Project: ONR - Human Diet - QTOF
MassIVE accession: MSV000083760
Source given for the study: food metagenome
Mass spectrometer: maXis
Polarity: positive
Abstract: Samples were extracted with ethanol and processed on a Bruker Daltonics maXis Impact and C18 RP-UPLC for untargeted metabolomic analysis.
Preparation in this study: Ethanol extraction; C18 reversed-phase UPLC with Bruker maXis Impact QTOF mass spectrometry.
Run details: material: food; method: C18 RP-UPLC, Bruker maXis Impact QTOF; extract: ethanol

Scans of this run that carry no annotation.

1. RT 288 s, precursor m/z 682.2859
147.044 7
175.039 4
177.055 3
179.070 8
207.065 34
208.071 4
221.081 100
222.084 13
403.139 3
623.211 13
624.216 6
682.287 15

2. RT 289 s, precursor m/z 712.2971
147.044 9
175.039 4
179.070 11
207.065 27
251.092 100
252.095 16
403.138 5
653.219 5
712.297 13

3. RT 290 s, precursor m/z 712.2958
147.044 7
175.039 3
179.070 11
207.065 23
251.092 100
252.096 15
403.138 5
712.298 12

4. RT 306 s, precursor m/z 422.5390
121.100 19
131.003 100
135.002 18
149.012 66
167.022 17
203.054 24
365.110 26
415.971 28

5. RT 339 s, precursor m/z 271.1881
131.001 15
136.931 6
149.014 5
177.007 8
271.189 100

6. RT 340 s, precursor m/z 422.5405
98.975 15
112.993 27
131.002 100
149.013 46
167.023 19
373.958 16

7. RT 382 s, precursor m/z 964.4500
220.040 14
250.053 6
268.058 4
337.275 100
338.276 26
538.292 5
556.302 16
557.297 6
604.342 5
928.427 4
964.458 6

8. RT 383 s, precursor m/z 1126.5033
140.070 7
152.070 18
170.082 6
188.090 5
220.036 5
337.276 57
338.280 11
478.296 15
538.292 20
556.302 100
557.306 26
558.306 11
586.317 24
587.319 8
604.325 16
605.324 10
622.338 6
766.378 5
784.389 6
802.390 4
964.454 5
1126.511 14

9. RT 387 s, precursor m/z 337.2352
131.003 10
136.926 5
151.007 11
169.016 5
179.976 7
192.950 7
337.233 100

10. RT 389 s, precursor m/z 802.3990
152.070 4
220.038 25
337.273 100
338.277 26
437.192 3
556.303 13
557.305 5

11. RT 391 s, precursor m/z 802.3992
104.108 28
337.272 18
338.277 9
431.217 47
432.217 11
468.310 6
490.291 100
491.294 24
540.306 5

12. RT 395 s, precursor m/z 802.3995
140.072 9
152.071 14
170.081 5
188.090 9
206.101 4
220.037 13
294.074 10
337.275 99
338.278 19
339.284 4
350.145 7
538.297 23
539.293 7
556.304 100
557.307 28
558.307 6
568.299 4
586.313 20
587.317 4
604.327 6
766.370 4
802.406 4

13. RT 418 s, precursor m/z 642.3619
188.092 4
220.037 13
268.063 3
286.993 6
339.289 100
340.293 21

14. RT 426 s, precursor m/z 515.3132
86.097 7
104.107 42
146.982 20
184.073 3
313.275 23
314.278 4
459.249 100
460.252 17
478.329 5

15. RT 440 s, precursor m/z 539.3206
184.073 6
198.974 5
351.174 3
421.136 3
485.263 8
501.200 4
537.339 31
539.321 100

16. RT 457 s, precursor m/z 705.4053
86.095 3
184.074 100
185.075 5
247.249 3
279.270 5
308.292 3
339.288 17
340.295 15
354.890 3
364.261 10
478.337 3
644.011 4
702.464 5
705.406 27

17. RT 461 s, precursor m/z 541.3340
104.108 8
146.982 5
184.074 2
341.309 4
487.281 21
503.213 2
504.220 1
506.290 1
513.805 1
541.334 100

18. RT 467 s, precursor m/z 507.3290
171.061 4
243.120 4
326.970 2
367.325 10
461.206 2
504.334 3
507.330 100

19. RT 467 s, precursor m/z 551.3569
86.097 4
125.003 5
184.075 23
551.356 100

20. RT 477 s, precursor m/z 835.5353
95.087 5
123.116 5
146.983 8
175.152 4
184.073 35
185.078 4
188.092 3
207.996 4
239.235 4
263.235 9
531.405 8
575.504 100
576.508 46
577.514 7
578.527 5
651.530 10
652.546 5
721.481 9
780.547 8
781.555 5
832.483 8
833.493 4

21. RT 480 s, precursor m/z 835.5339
97.102 4
135.116 4
146.982 6
184.074 36
263.236 7
313.276 14
337.276 4
531.419 5
575.503 100
576.507 41
577.516 9
597.489 8
651.533 18
652.539 8
653.543 4
721.474 7
780.546 13
781.551 10
782.554 3
831.471 5
832.471 21
833.479 10

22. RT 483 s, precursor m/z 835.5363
85.100 3
95.086 3
146.981 4
151.147 3
184.073 50
185.071 5
208.000 5
239.238 7
313.274 6
575.503 100
576.505 46
577.512 10
578.530 4
597.490 7
649.509 3
651.532 13
652.524 4
721.486 9
778.622 4
780.550 15
781.537 4
832.466 6

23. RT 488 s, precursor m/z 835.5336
146.981 6
184.074 80
207.996 5
263.239 7
425.218 4
427.302 10
575.503 100
576.508 41
577.512 6
597.485 4
651.532 15
652.536 5
721.470 5
774.427 3
780.560 15
781.554 5

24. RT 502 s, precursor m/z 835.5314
81.071 12
146.982 15
184.073 74
185.077 6
207.998 11
239.234 4
263.239 5
313.276 5
337.273 5
478.322 5
575.507 100
576.509 59
577.516 24
578.512 4
597.480 7
651.541 24
652.532 14
721.470 16
780.557 35
781.550 16
832.508 5
833.570 4

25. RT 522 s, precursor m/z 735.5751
184.073 65
185.077 9
379.282 100
380.286 26

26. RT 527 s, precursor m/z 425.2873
281.168 5
425.287 100

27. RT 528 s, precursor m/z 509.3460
256.267 13
283.263 13
509.343 100

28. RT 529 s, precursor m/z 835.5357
123.116 7
137.133 12
146.981 22
184.074 100
207.999 13
263.233 9
341.303 12
437.194 6
575.503 94
576.507 31
577.513 15
597.492 9
649.517 8
651.528 37
652.540 17
653.472 9
653.546 19
721.475 6
775.532 7
777.460 8
780.549 37
781.554 9

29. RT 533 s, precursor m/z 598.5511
182.154 3
200.165 64
201.168 9
312.322 3
382.304 3
382.368 7
535.252 2
595.286 8
596.283 5
598.551 100

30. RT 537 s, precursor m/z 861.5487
121.101 7
146.982 13
184.074 31
265.252 6
267.265 9
283.019 33
313.275 6
601.521 100
602.522 54
603.530 15
604.533 8
605.554 36
606.552 13
623.498 14
624.516 7
746.503 11
747.499 14
806.566 19
858.520 7
858.587 6
859.534 7
859.601 6

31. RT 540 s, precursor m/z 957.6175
137.129 4
163.146 4
184.073 5
243.210 8
245.223 4
259.204 8
261.221 29
262.226 4
263.237 9
333.241 4
335.258 55
336.261 21
337.274 100
338.279 24
339.288 7
353.267 6
597.491 24
598.487 10
615.499 84
616.503 25
617.505 8
781.556 4

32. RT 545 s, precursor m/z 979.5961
95.086 2
109.102 1
146.985 2
261.223 1
337.275 1
353.264 1
354.269 1
575.498 2
629.552 2
683.365 3
699.346 2
753.581 1
780.542 2
781.545 2
782.559 1
806.572 2
807.572 2
808.577 2
817.537 1
979.596 100

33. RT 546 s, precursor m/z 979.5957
146.987 1
184.079 1
306.281 2
575.513 2
597.484 2
683.363 4
699.358 2
780.561 2
806.570 4
807.588 1
975.560 1
977.560 1
979.595 100

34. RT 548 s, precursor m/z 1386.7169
152.072 4
220.038 17
250.048 8
466.128 4
597.490 100
598.492 35
599.496 10
628.184 3
753.591 3
790.231 3
816.515 25
817.521 9
818.528 4
846.524 6
847.535 5
864.529 6
882.557 3
1044.595 4
1063.622 3
1224.663 4
1386.725 9

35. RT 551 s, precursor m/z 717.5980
184.073 100
185.077 5
267.268 9
306.280 11
308.294 14
313.273 5
341.307 20
342.312 5
359.317 6
517.425 3
575.504 14
577.519 17
578.519 4
717.600 27

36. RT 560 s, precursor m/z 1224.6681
152.071 4
184.071 12
220.037 15
268.063 4
448.130 4
531.367 4
597.422 4
597.489 100
598.492 33
599.500 14
628.178 5
753.587 5
806.570 13
807.575 6
816.518 26
817.529 8
818.532 4
846.529 7
847.537 6
864.536 8
1062.611 4
1224.682 7

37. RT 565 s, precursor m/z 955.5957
149.137 3
184.073 11
261.221 6
335.256 8
337.272 3
339.290 3
502.324 2
699.358 4
701.365 2
731.514 3
953.474 2
953.583 2
955.596 100

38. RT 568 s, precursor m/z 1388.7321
152.071 4
220.038 14
250.048 6
268.060 4
466.131 5
599.504 100
600.508 35
601.511 9
628.185 4
740.522 4
790.235 5
818.533 24
819.539 11
820.536 3
848.550 7
866.553 5
867.559 4
884.567 3
902.575 3
1064.625 5
1226.678 5
1388.736 9

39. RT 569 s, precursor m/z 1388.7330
152.071 3
220.037 16
250.048 8
268.060 3
286.068 4
304.081 3
448.117 4
599.503 100
600.507 40
601.510 11
790.232 4
818.533 25
819.537 13
848.545 5
866.554 5
1064.635 3
1388.727 7

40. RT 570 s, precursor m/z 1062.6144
152.071 4
220.036 10
250.048 4
466.132 6
597.488 100
598.492 39
599.498 8
816.516 16
817.519 7
846.529 4
864.538 4
1062.624 6

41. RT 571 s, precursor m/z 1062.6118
152.068 3
220.037 15
250.048 4
430.110 3
466.130 5
597.489 100
598.491 38
599.495 11
816.516 15
817.521 8
1062.622 4

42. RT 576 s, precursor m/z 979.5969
184.072 1
204.088 1
537.299 1
575.501 1
597.482 1
629.559 1
699.363 4
700.358 2
816.599 1
817.537 2
976.543 1
977.564 1
979.596 100

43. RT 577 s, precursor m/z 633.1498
73.047 1
223.065 5
224.065 2
225.059 4
267.996 1
268.994 1
281.048 1
283.054 1
285.009 2
286.010 2
287.010 2
299.063 3
300.058 2
335.258 1
355.068 3
356.071 4
357.072 8
358.065 2
359.030 2
359.066 1
373.098 1
633.149 100

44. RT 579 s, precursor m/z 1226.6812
152.071 5
220.037 15
250.048 5
263.237 3
286.068 3
599.505 100
600.509 39
601.509 9
628.184 5
818.531 17
819.537 9
848.544 5
866.554 4
1226.683 6

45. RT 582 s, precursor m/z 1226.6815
152.072 7
188.092 3
220.037 13
250.050 5
263.232 3
286.066 5
466.132 5
599.504 100
600.508 40
601.514 13
628.183 5
740.526 4
818.532 18
819.535 11
820.547 3
848.542 6
866.550 6
867.564 3
1190.659 3
1226.680 6

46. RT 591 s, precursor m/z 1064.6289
152.070 4
220.037 13
263.237 3
430.111 3
466.131 5
599.504 100
600.507 39
601.510 8
818.533 14
819.536 8
866.557 4
1028.604 4
1064.628 5

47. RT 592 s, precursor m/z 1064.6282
152.070 3
220.037 15
250.047 4
263.237 4
448.121 3
466.131 5
599.504 100
600.507 42
601.510 9
818.533 15
819.535 8
1064.630 4

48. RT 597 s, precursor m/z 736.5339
184.073 56
185.076 4
734.571 3
736.533 100

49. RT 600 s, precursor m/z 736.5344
184.073 100
185.077 6
734.568 6
736.533 36

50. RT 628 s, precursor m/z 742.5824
184.073 100
185.078 4
250.255 5
262.253 44
263.257 9
280.265 5
544.509 9
545.510 4
562.517 7
563.522 3
724.571 3
740.566 19

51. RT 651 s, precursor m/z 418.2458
95.090 5
107.049 4
119.085 5
123.080 5
146.984 4
150.067 36
151.075 100
152.081 8
164.085 4
177.091 8
185.010 5
191.107 25
205.123 5
321.142 6
416.320 4
416.362 32

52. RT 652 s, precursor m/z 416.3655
122.072 4
123.080 3
150.068 18
151.075 100
152.081 12
164.083 3
177.091 7
191.107 20
416.364 27

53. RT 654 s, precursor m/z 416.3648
122.073 3
123.080 3
150.067 19
151.075 100
152.080 15
177.090 7
191.107 20
416.365 22

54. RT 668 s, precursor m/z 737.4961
95.086 5
109.100 4
121.100 4
123.118 4
135.116 3
145.030 6
163.040 16
177.054 54
178.059 9
184.073 72
185.077 5
263.239 9
306.279 5
337.275 7
597.491 7
599.504 100
600.507 35
601.513 7
734.571 6

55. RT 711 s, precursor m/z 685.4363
683.607 1
685.436 100

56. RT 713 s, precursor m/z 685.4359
685.436 100

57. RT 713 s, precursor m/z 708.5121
439.207 20
441.219 5
495.266 66
496.268 25
551.327 100
552.332 39
553.329 6
607.390 93
608.397 45
609.407 6
663.453 87
664.457 39
665.463 8

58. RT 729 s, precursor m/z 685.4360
117.960 4
137.056 3
139.035 3
209.080 3
313.276 3
335.258 3
615.497 54
616.499 22
617.504 3
618.511 3
683.437 3
685.436 100

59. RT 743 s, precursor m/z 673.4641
183.172 5
195.104 4
383.316 20
384.318 8
405.296 15
439.381 7
461.359 11
605.473 100
606.482 34
671.596 5

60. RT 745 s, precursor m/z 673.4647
183.175 9
383.316 20
405.300 13
439.378 7
440.388 5
575.497 6
605.477 100
606.480 39
607.481 11
671.428 6

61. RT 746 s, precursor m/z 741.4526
124.938 5
181.084 7
184.074 14
383.318 11
405.295 7
439.373 12
459.190 11
461.205 8
605.479 100
606.478 45
607.474 8
739.435 45
739.498 12

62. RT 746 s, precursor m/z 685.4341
683.422 5
685.434 100

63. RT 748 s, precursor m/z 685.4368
123.041 5
685.433 100
